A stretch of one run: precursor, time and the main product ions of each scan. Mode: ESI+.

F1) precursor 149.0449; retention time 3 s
73.047 ... 0.46
75.027 ... 0.29
91.058 ... 1.00
93.037 ... 0.62
115.970 ... 0.22
121.029 ... 0.40
138.986 ... 0.12
149.045 ... 0.42

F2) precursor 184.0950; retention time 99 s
70.066 ... 0.04
118.963 ... 0.06
124.076 ... 0.03
128.127 ... 0.03
139.132 ... 0.03
141.979 ... 0.08
156.121 ... 0.05
184.095 ... 1.00

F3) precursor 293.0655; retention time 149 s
50.064 ... 0.06
87.878 ... 0.06
120.081 ... 0.06
149.919 ... 0.06
201.054 ... 0.07
220.232 ... 0.16
220.257 ... 0.19
229.048 ... 0.10
231.029 ... 0.10
233.044 ... 0.12
245.044 ... 0.13
251.143 ... 0.07
275.056 ... 0.09
289.869 ... 0.06
293.066 ... 1.00

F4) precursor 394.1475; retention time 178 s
56.500 ... 0.05
61.226 ... 0.06
125.733 ... 0.07
224.369 ... 0.18
232.095 ... 0.12
255.256 ... 0.06
394.147 ... 1.00

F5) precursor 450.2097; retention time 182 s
50.022 ... 0.05
51.007 ... 0.04
101.923 ... 0.04
134.097 ... 0.04
146.122 ... 0.04
181.785 ... 0.04
205.900 ... 0.05
218.906 ... 0.04
248.107 ... 0.04
288.157 ... 0.10
450.210 ... 1.00

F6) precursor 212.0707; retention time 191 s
128.062 ... 0.01
129.070 ... 0.18
156.081 ... 1.00
184.076 ... 0.33
212.070 ... 0.12

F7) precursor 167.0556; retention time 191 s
56.085 ... 0.29
69.034 ... 0.40
79.054 ... 0.45
107.086 ... 0.89
121.084 ... 0.32
122.036 ... 0.28
149.059 ... 0.34
150.836 ... 0.31
167.055 ... 1.00

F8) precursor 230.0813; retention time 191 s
129.070 ... 0.10
156.081 ... 1.00
184.076 ... 0.60
212.070 ... 0.32
230.081 ... 0.03

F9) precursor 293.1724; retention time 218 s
50.024 ... 0.04
66.095 ... 0.03
69.071 ... 0.07
79.055 ... 0.04
86.026 ... 0.04
91.054 ... 0.04
93.070 ... 0.04
95.050 ... 0.05
95.086 ... 0.06
105.071 ... 0.04
107.086 ... 0.06
119.086 ... 0.05
149.023 ... 0.07
149.097 ... 0.04
162.099 ... 0.06
259.782 ... 0.04
275.201 ... 0.11
293.172 ... 1.00

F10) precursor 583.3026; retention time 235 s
248.992 ... 0.05
339.159 ... 0.09
379.985 ... 0.04
453.240 ... 0.11
583.302 ... 1.00

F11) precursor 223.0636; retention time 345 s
57.070 ... 0.54
73.048 ... 0.63
91.058 ... 0.98
112.875 ... 0.49
223.063 ... 1.00

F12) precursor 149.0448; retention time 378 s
53.902 ... 0.56
67.030 ... 0.81
91.058 ... 1.00
122.072 ... 0.80

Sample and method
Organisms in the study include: Botrytis cinerea, Bacillus subtilis
Instrument: Q Exactive HF
Preparation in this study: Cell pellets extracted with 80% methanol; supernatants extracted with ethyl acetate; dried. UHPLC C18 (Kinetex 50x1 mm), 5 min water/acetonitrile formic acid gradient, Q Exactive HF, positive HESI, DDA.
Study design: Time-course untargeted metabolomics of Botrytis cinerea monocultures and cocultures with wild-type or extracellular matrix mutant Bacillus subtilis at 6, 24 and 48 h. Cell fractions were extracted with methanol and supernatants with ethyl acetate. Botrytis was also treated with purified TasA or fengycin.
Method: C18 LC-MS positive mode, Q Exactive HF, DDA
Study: Botrytis-Bacillus - Interaction
